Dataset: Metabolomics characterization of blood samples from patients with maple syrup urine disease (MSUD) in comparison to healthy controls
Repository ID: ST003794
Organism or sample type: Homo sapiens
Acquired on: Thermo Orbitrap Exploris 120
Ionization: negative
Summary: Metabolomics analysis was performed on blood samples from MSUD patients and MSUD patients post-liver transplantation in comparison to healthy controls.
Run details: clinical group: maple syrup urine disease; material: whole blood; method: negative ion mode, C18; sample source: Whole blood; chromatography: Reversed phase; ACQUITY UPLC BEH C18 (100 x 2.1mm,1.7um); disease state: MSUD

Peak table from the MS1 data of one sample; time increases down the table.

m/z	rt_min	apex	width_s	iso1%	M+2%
247.0418	2.82	7.0e4	4	-	-
912.5946	2.82	6.8e4	17	-	-
90.0277	2.82	4.6e4	4	-	-
78.9189	2.82	7.6e5	2	-	-
820.5628	2.82	9.0e4	6	-	-
580.4946	2.82	8.2e4	2	-	-
117.0206	2.82	7.2e4	5	-	-
755.5825	2.82	7.0e4	15	-	-
115.0401	2.82	6.9e4	5	-	-
185.1183	2.82	5.9e4	22	-	-
846.6780	2.82	5.3e4	13	-	-
405.3131	2.82	4.8e4	4	-	-
814.5241	2.82	3.3e5	8	-	-
852.5760	2.82	2.5e5	9	49	22
403.3053	2.82	2.3e5	5	-	-
235.9792	2.82	7.1e4	3	-	-
453.3954	2.82	6.9e4	3	-	-
171.1391	2.82	6.8e4	3	-	-
105.0172	2.83	6.5e5	2	-	-
93.8458	2.83	2.2e5	14	-	-
383.3167	2.83	2.1e5	2	-	-
79.6141	2.83	1.8e5	11	-	-
597.4849	2.83	9.1e4	2	-	-
303.2331	2.83	8.5e4	7	-	-
858.6786	2.83	7.4e4	8	-	-
135.0186	2.83	7.2e4	2	-	-
79.7256	2.83	6.7e4	12	-	-
156.9447	2.83	5.0e4	3	-	-
529.4263	2.83	5.0e4	3	-	-
848.6290	2.83	1.9e5	14	-	-
771.5010	2.83	1.3e5	9	-	-
927.6136	2.83	1.1e5	10	-	-
911.5657	2.83	8.0e4	2	-	-
852.6117	2.83	8.0e4	9	-	-
423.3844	2.83	7.7e4	8	-	-
707.5945	2.83	7.3e4	6	-	-
842.5552	2.83	7.2e4	2	-	-
678.5396	2.83	5.6e4	2	-	-
913.5989	2.83	5.3e4	2	-	-
239.1289	2.83	5.1e4	2	-	-
722.5129	2.83	5.0e4	8	-	-
780.5825	2.84	9.3e4	2	-	-
283.3538	2.84	8.7e4	3	-	-
838.5595	2.84	5.7e4	2	-	-
122.0346	2.84	4.7e4	4	-	-
747.5009	2.84	9.7e4	8	-	-
491.3206	2.84	6.0e4	4	-	-
909.5673	2.84	5.5e4	4	-	-
78.9189	2.85	8.0e5	1	-	-
816.5321	2.85	1.1e5	8	-	-
802.4864	2.85	5.4e4	4	-	-
174.9547	2.85	5.4e4	10	-	-
843.5509	2.85	2.3e5	9	59	-
325.3113	2.85	2.1e5	10	-	-
735.5657	2.85	8.8e4	5	-	-
579.4999	2.85	6.8e4	3	-	-
159.1027	2.85	5.3e4	2	-	-
411.3845	2.86	2.2e5	4	30	-
165.0407	2.86	8.5e4	8	-	-
201.0420	2.86	7.1e4	11	-	-
868.5345	2.86	6.3e4	7	-	-
912.5063	2.86	5.8e4	4	-	-
361.3113	2.86	4.8e4	4	-	-
93.3979	2.86	2.8e5	8	-	-
922.5792	2.86	1.6e5	8	-	-
908.5635	2.86	8.7e4	7	-	-
443.2475	2.86	8.3e4	4	-	-
220.9602	2.86	6.1e4	7	-	-
853.6154	2.86	5.7e4	7	-	-
246.0453	2.86	5.4e4	8	-	-
134.0108	2.86	4.6e4	3	-	-
505.3328	2.86	1.6e5	9	38	-
68.0016	2.86	5.2e4	7	-	-
794.5828	2.87	6.4e4	4	-	-
519.3481	2.87	6.3e5	6	37	10
828.5664	2.87	2.3e5	8	-	-
843.5846	2.87	2.3e5	8	-	-
697.4813	2.87	1.6e5	12	-	-
98.3951	2.87	1.3e5	8	-	-
93.5094	2.87	1.2e5	8	-	-
867.6593	2.87	9.8e4	14	-	-
923.5824	2.87	9.8e4	6	-	-
555.4420	2.87	9.0e4	21	-	-
509.3308	2.87	8.3e4	3	-	-
775.5487	2.87	6.7e4	9	-	-
98.5065	2.87	6.6e4	7	-	-
782.5334	2.87	5.5e4	4	-	-
326.3147	2.87	5.3e4	4	-	-
791.5419	2.87	4.7e4	2	-	-
415.3220	2.87	4.6e4	2	-	-
492.3625	2.88	1.1e5	28	-	-
133.0314	2.88	9.2e4	11	-	-
122.0234	2.88	5.6e4	18	-	-
317.2506	2.88	5.0e4	6	-	-
91.8405	2.88	4.9e4	7	-	-
173.0455	2.88	7.1e4	8	-	-
780.5829	2.88	6.1e4	6	-	-
562.3833	2.88	5.4e4	3	-	-
557.4577	2.89	4.8e5	13	39	-
792.5539	2.89	7.0e4	14	-	-
284.2593	2.89	5.9e4	2	-	-
749.5723	2.89	1.3e5	8	-	-
387.3270	2.89	7.4e4	4	-	-
921.6350	2.89	7.0e4	8	-	-
718.5992	2.89	6.3e4	6	-	-
543.4420	2.89	5.5e4	17	-	-
733.5502	2.90	1.9e5	8	56	-
561.3799	2.90	1.4e5	3	-	-
868.6629	2.90	8.5e4	12	-	-
829.5698	2.90	7.6e4	10	-	-
323.2956	2.90	7.3e4	12	-	-
311.9816	2.90	4.9e4	18	-	-
773.5813	2.90	7.5e4	4	-	-
241.1809	2.90	5.8e4	4	-	-
87.6166	2.90	5.5e4	11	-	-
825.5475	2.90	4.6e4	4	-	-
873.6995	2.91	5.4e4	8	-	-
772.5303	2.91	1.1e5	8	-	-
678.6039	2.91	6.4e4	4	-	-
690.5073	2.91	5.3e4	10	-	-
227.0741	2.91	5.1e4	4	-	-
159.1027	2.91	4.7e4	6	-	-
165.0408	2.91	9.8e4	2	-	-
920.6317	2.91	9.6e4	8	-	-
746.5135	2.92	4.8e5	6	-	-
361.2576	2.92	5.8e4	12	-	-
468.3038	2.92	5.3e4	3	-	-
595.5421	2.92	2.7e5	12	51	-
283.2561	2.92	1.6e5	4	-	-
381.3738	2.92	9.6e4	12	-	-
680.4510	2.92	5.3e4	5	-	-
105.0172	2.93	6.2e5	5	-	-
482.2545	2.93	4.7e4	2	-	-
763.5329	2.93	4.6e4	10	-	-
223.0283	2.93	1.4e5	4	-	-
467.3003	2.93	1.3e5	4	-	-
84.9475	2.93	7.8e4	9	-	-
255.2418	2.93	6.9e4	1	-	-
205.0140	2.93	5.4e4	14	-	-
747.5176	2.94	2.2e5	7	32	-
598.5168	2.94	8.8e4	9	-	-
118.0365	2.94	5.4e4	12	-	-
547.3079	2.94	4.5e4	2	-	-
801.5033	2.94	6.4e4	5	-	-
806.6261	2.94	5.1e4	4	-	-
146.9660	2.95	2.7e5	12	-	-
581.5266	2.95	1.0e5	10	-	-
123.0187	2.95	5.3e4	4	-	-
744.5560	2.95	4.5e5	18	-	-
82.1684	2.95	6.9e4	8	-	-
82.0569	2.96	1.8e5	7	-	-
820.5115	2.96	1.2e5	8	59	-
165.0408	2.96	9.7e4	3	-	-
762.5289	2.96	8.6e4	11	-	-
508.3497	2.96	8.5e4	6	-	-
437.3637	2.96	7.1e4	6	-	-
773.5328	2.96	6.6e4	9	-	-
522.3225	2.96	4.8e4	7	-	-
846.5268	2.96	6.5e4	8	-	-
492.3460	2.96	4.6e4	2	-	-
183.1027	2.96	4.6e4	6	-	-
187.1340	2.96	4.9e4	9	-	-
837.5480	2.97	6.9e5	7	-	-
745.5590	2.97	2.2e5	17	33	-
839.5543	2.97	6.9e4	7	-	-
158.9391	2.97	7.2e5	1	-	-
90.0593	2.97	3.6e5	1	-	-
831.6583	2.98	5.7e4	6	-	-
877.6628	2.98	4.8e4	3	-	-
678.5394	2.98	4.6e4	6	-	-
491.3595	2.98	3.1e5	60	-	-
838.5506	2.98	1.9e5	8	-	-
255.2242	2.98	7.5e4	8	-	-
804.5188	2.98	5.4e4	5	-	-
821.6074	2.98	5.3e4	3	-	-
858.5265	2.98	5.0e4	2	-	-
173.9548	2.99	4.9e4	9	-	-
255.2418	2.99	6.7e4	5	-	-
156.9447	2.99	5.6e4	21	-	-
200.8589	2.99	5.4e4	6	-	-
203.9460	2.99	5.3e4	2	-	-
823.6162	2.99	4.9e4	11	-	-
132.9002	2.99	4.6e4	1	-	-
843.5222	3.00	1.0e5	12	47	-
100.9344	3.00	6.4e4	2	-	-
255.2398	3.00	4.8e4	2	-	-
114.9493	3.00	4.6e4	5	-	-
723.6340	3.00	1.5e5	8	-	-
161.9136	3.00	1.4e5	7	-	-
311.2229	3.00	5.1e4	25	-	-
577.4843	3.00	1.1e5	9	42	-
873.6997	3.00	5.7e4	6	-	-
134.0108	3.00	4.7e4	8	-	-
870.6230	3.01	6.9e5	11	59	18
926.4696	3.01	1.1e5	7	88	-
822.6139	3.01	8.3e4	14	-	-
620.4526	3.01	7.9e4	7	-	-
910.4541	3.01	5.6e4	6	-	-
621.4569	3.01	5.3e4	3	-	-
479.3744	3.01	4.8e4	3	-	-
529.4626	3.01	4.7e4	3	-	-
723.4969	3.01	4.6e4	2	-	-
90.0593	3.01	7.8e5	7	-	-
842.5192	3.01	1.8e5	13	-	-
725.6053	3.01	1.6e5	8	-	-
515.3894	3.01	9.5e4	5	-	-
202.6340	3.01	4.6e4	4	-	-
239.0674	3.01	4.6e4	6	-	-
218.9581	3.01	4.5e4	4	-	-
90.1708	3.02	3.3e5	4	-	-
856.6073	3.02	1.8e5	8	57	-
876.5964	3.02	1.5e5	8	-	-
753.5530	3.02	9.5e4	13	-	-
708.6148	3.02	8.0e4	6	-	-
90.2823	3.02	6.4e4	8	-	-
134.8947	3.02	6.7e5	12	-	-
832.5112	3.02	4.9e5	7	53	-
136.8917	3.02	2.1e5	12	-	-
68.9957	3.02	5.4e4	9	-	-
479.3203	3.03	1.9e5	3	32	-
850.5237	3.03	7.5e4	11	-	-
450.3154	3.03	5.5e4	11	-	-
692.6198	3.03	5.3e4	2	-	-
187.1340	3.03	4.6e4	5	-	-
722.6308	3.03	2.6e5	9	-	-
832.5713	3.03	2.5e5	5	50	21
83.3943	3.03	1.9e5	12	-	-
503.3550	3.03	8.1e4	3	-	-
841.6438	3.03	7.7e4	14	-	-
317.2507	3.03	5.5e4	4	-	-
815.6284	3.04	2.1e5	11	-	-
832.5474	3.04	9.1e4	8	62	-
726.6087	3.04	8.4e4	5	-	-
845.6742	3.04	7.9e4	17	-	-
804.5184	3.04	4.6e4	5	-	-
848.4853	3.04	1.1e5	6	56	-
872.5637	3.04	5.8e4	8	-	-
341.1962	3.05	8.4e4	26	-	-
752.5500	3.05	5.0e5	14	-	-
397.3324	3.05	3.5e5	4	29	-
90.1708	3.05	3.0e5	3	-	-
835.5347	3.05	2.7e5	8	-	-
855.6592	3.05	1.4e5	14	-	-
720.6152	3.05	1.3e5	10	-	-
877.5997	3.05	9.1e4	8	-	-
83.5058	3.05	7.6e4	13	-	-
829.6439	3.05	5.3e4	8	-	-
80.9168	3.05	7.5e5	2	-	-
810.4791	3.05	1.0e5	8	-	-
199.1704	3.05	8.2e4	24	-	-
555.4631	3.05	7.6e4	10	-	-
928.4679	3.06	6.6e4	7	-	-
158.9391	3.06	7.9e5	2	-	-
723.5894	3.06	6.9e4	9	-	-
893.6802	3.06	6.4e4	28	-	-
213.1861	3.06	5.4e4	1	-	-
477.3586	3.06	5.3e4	7	-	-
341.1089	3.06	4.9e4	7	-	-
756.5189	3.07	1.0e5	7	-	-
283.2748	3.07	6.9e4	5	-	-
707.6389	3.07	5.7e4	16	-	-
869.6754	3.07	5.6e5	20	51	-
721.6179	3.07	6.9e4	10	-	-
407.3098	3.08	7.6e4	45	-	-
752.4874	3.08	7.1e4	7	-	-
255.2417	3.08	6.7e4	4	-	-
185.0819	3.08	4.7e4	14	-	-
764.5448	3.08	4.0e5	8	53	-
90.7312	3.08	3.4e5	1	-	-
157.1234	3.08	8.7e4	18	-	-
880.6434	3.08	5.6e4	10	-	-
425.3638	3.09	8.0e4	10	-	-
248.0800	3.09	9.6e4	33	-	-
158.9391	3.09	7.3e5	4	-	-
463.3282	3.09	6.5e5	69	-	-
203.0347	3.09	4.0e5	58	-	-
152.9863	3.09	6.1e4	16	-	-
337.3114	3.10	4.6e5	5	22	-
730.5036	3.10	9.4e4	7	-	-
135.8948	3.10	8.4e4	10	-	-
131.9476	3.10	5.1e4	4	-	-
874.5800	3.10	5.0e4	6	-	-
824.5449	3.10	3.0e5	7	-	-
536.3567	3.10	2.2e5	6	26	-
168.0302	3.10	5.3e4	15	-	-
757.5216	3.10	4.9e4	7	-	-
464.3313	3.11	1.7e5	49	-	-
579.4995	3.11	5.5e4	3	-	-
123.0186	3.11	5.1e4	10	-	-
227.0741	3.11	4.6e4	11	-	-
78.9189	3.11	8.1e5	2	-	-
90.8427	3.11	3.8e5	2	-	-
363.3269	3.11	1.7e5	4	32	-
826.5252	3.11	1.6e5	5	-	-
798.5292	3.12	3.2e5	8	-	-
825.5484	3.12	1.3e5	7	-	-
852.5391	3.12	9.8e4	6	-	-
663.5206	3.12	6.4e4	14	-	-
485.2731	3.12	5.4e4	4	-	-
791.6179	3.12	5.3e4	5	-	-
156.9909	3.12	4.5e5	48	-	-
755.5066	3.12	1.2e5	12	-	-
488.3794	3.12	1.2e5	8	-	-
680.5111	3.12	7.4e4	8	-	-
775.5969	3.12	7.4e4	15	-	-
856.6625	3.12	7.3e4	18	-	-
851.5995	3.12	5.4e4	11	-	-
213.1496	3.12	5.4e4	24	-	-
521.3848	3.12	5.3e4	4	-	-
699.5205	3.12	4.8e4	7	-	-
677.5363	3.13	4.1e5	11	-	-
824.5086	3.13	1.0e5	6	-	-
827.5272	3.13	7.7e4	4	-	-
235.9793	3.13	6.7e4	33	-	-
238.9688	3.13	6.0e4	33	-	-
277.1809	3.13	5.9e4	40	-	-
779.5063	3.13	5.9e4	6	-	-
763.5111	3.13	5.0e4	13	-	-
861.5497	3.13	4.3e5	9	53	20
780.5188	3.13	2.3e5	12	52	-
461.3638	3.13	2.3e5	4	33	-
900.5855	3.13	1.1e5	8	-	-
857.6106	3.13	8.1e4	2	-	-
769.5585	3.13	7.1e4	12	-	-
804.5669	3.14	5.6e5	8	-	-
489.3755	3.14	3.5e5	11	-	-
799.5326	3.14	1.6e5	9	45	-
545.3826	3.14	1.0e5	3	-	-
507.3711	3.14	8.9e4	8	-	-
313.3025	3.14	8.5e4	5	-	-
201.0420	3.14	6.4e4	18	-	-
856.5706	3.14	4.8e4	10	-	-
853.5424	3.14	4.8e4	2	-	-
158.9391	3.14	8.1e5	2	-	-
571.3784	3.14	1.6e5	6	44	-
793.5348	3.14	1.4e5	10	-	-
570.3827	3.14	1.3e5	3	-	-
535.3604	3.14	9.9e4	8	-	-
817.6303	3.14	8.8e4	9	-	-
220.9601	3.14	7.3e4	6	-	-
529.2799	3.14	7.3e4	6	-	-
774.5283	3.14	7.1e4	9	-	-
255.2242	3.14	7.0e4	8	-	-
569.3862	3.14	5.7e4	2	-	-
103.0037	3.14	5.4e4	8	-	-
445.3537	3.14	5.2e4	4	-	-
830.4980	3.14	6.6e5	4	47	-
856.5133	3.14	1.3e5	5	-	-
849.6318	3.14	9.5e4	5	-	-
799.5602	3.14	5.5e4	4	-	-
788.5240	3.14	4.8e4	4	-	-
90.8427	3.15	5.6e5	6	-	-
89.1739	3.15	1.7e5	9	-	-
493.3361	3.15	1.2e5	4	-	-
623.5734	3.15	1.1e5	15	52	-
914.5526	3.15	1.0e5	7	63	-
89.2854	3.15	7.3e4	9	-	-
204.1459	3.15	7.0e4	8	-	-
503.3715	3.15	6.4e4	5	-	-
889.5093	3.15	6.0e4	12	-	-
389.3426	3.15	5.0e4	5	-	-
819.5504	3.15	6.1e5	10	-	-
754.5029	3.15	2.4e5	11	-	-
884.5636	3.15	1.8e5	11	-	-
678.5396	3.15	1.8e5	11	-	-
490.3791	3.15	1.4e5	8	-	-
933.7253	3.15	1.2e5	17	-	-
778.5036	3.15	1.2e5	8	-	-
794.5322	3.15	1.2e5	9	-	-
806.5340	3.15	1.0e5	8	-	-
90.9542	3.15	1.0e5	8	-	-
239.0674	3.15	4.9e4	10	-	-
465.3245	3.15	4.9e4	6	-	-
688.4923	3.16	2.5e5	8	47	16
559.4736	3.16	1.8e5	9	45	-
780.5917	3.16	1.4e5	11	72	-
411.3480	3.16	1.2e5	9	-	-
475.3599	3.16	1.1e5	7	-	-
577.4147	3.16	7.7e4	16	-	-
901.5520	3.16	6.7e4	5	-	-
651.5208	3.16	1.2e5	9	53	-
742.5024	3.16	5.5e4	6	-	-
898.5791	3.17	5.4e5	10	50	-
768.5546	3.17	1.6e5	9	-	-
830.5561	3.17	1.5e5	6	65	-
810.5657	3.17	1.0e5	5	-	-
777.5916	3.17	7.5e4	26	-	-
255.2414	3.17	7.1e4	12	-	-
795.5346	3.17	6.1e4	9	-	-
174.9547	3.17	6.1e4	24	-	-
585.4851	3.17	6.0e4	7	-	-
494.3397	3.17	5.1e4	2	-	-
159.0663	3.17	5.1e4	4	-	-
824.5812	3.17	4.4e5	8	54	17
790.6154	3.17	2.1e5	11	-	-
792.5318	3.17	1.9e5	9	-	-
679.5527	3.17	1.6e5	13	-	-
820.5871	3.17	1.1e5	7	-	-
888.5065	3.17	8.8e4	11	-	-
127.0013	3.18	7.9e5	24	-	-
